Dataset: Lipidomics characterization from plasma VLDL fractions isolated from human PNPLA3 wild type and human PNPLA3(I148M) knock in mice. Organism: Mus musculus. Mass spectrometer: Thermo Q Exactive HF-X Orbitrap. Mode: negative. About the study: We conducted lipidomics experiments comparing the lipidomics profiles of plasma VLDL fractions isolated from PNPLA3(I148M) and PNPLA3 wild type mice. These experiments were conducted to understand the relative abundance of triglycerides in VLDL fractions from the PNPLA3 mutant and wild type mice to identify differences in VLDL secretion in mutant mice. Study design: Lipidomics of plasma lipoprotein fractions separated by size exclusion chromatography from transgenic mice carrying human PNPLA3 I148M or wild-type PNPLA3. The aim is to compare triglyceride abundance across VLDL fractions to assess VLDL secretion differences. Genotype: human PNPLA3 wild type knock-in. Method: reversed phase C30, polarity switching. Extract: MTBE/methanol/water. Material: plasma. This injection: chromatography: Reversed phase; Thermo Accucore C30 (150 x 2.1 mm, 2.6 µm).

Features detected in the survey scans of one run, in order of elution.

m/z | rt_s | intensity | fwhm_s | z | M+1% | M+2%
212.988 | 632 | 6.1e4 | 11 | - | - | -
248.730 | 633 | 1.3e5 | 59 | - | - | -
359.108 | 633 | 1.2e5 | 80 | - | - | -
311.169 | 633 | 1.0e5 | 12 | - | - | -
362.876 | 633 | 5.2e4 | 12 | - | - | -
536.864 | 635 | 8.1e4 | 34 | - | - | -
227.028 | 635 | 4.8e4 | 5 | - | - | -
235.919 | 636 | 5.9e4 | 7 | - | - | -
249.052 | 637 | 2.1e5 | 12 | - | - | -
248.827 | 637 | 1.1e5 | 8 | - | - | -
250.161 | 637 | 9.8e4 | 66 | - | - | -
212.965 | 637 | 5.8e4 | 8 | - | - | -
372.128 | 638 | 5.6e4 | 14 | - | - | -
267.068 | 639 | 8.3e4 | 34 | - | - | -
301.528 | 639 | 6.1e4 | 6 | - | - | -
249.963 | 640 | 8.9e4 | 21 | - | - | -
367.135 | 640 | 7.4e4 | 13 | - | - | -
726.646 | 641 | 8.4e4 | 107 | - | - | -
230.041 | 641 | 6.4e4 | 19 | - | - | -
353.955 | 642 | 8.6e4 | 40 | - | - | -
616.870 | 642 | 5.8e4 | 7 | - | - | -
249.215 | 643 | 8.7e4 | 9 | - | - | -
492.857 | 644 | 6.3e4 | 5 | - | - | -
304.914 | 644 | 6.1e4 | 4 | - | - | -
376.068 | 645 | 5.8e4 | 12 | - | - | -
343.124 | 645 | 5.1e4 | 10 | - | - | -
362.941 | 646 | 6.2e4 | 9 | - | - | -
231.048 | 646 | 8.6e4 | 8 | - | - | -
500.906 | 646 | 7.3e4 | 4 | - | - | -
248.937 | 647 | 1.9e5 | 19 | - | - | -
652.829 | 647 | 9.8e4 | 12 | - | - | -
727.600 | 647 | 8.9e4 | 25 | - | - | -
362.876 | 647 | 6.6e4 | 11 | - | - | -
348.859 | 649 | 1.6e5 | 8 | - | - | -
225.897 | 649 | 1.3e5 | 6 | - | - | -
236.930 | 649 | 1.2e5 | 12 | - | - | -
285.909 | 649 | 1.1e5 | 10 | - | - | -
294.954 | 649 | 8.8e4 | 16 | - | - | -
235.919 | 649 | 7.6e4 | 6 | - | - | -
245.989 | 650 | 6.0e4 | 8 | - | - | -
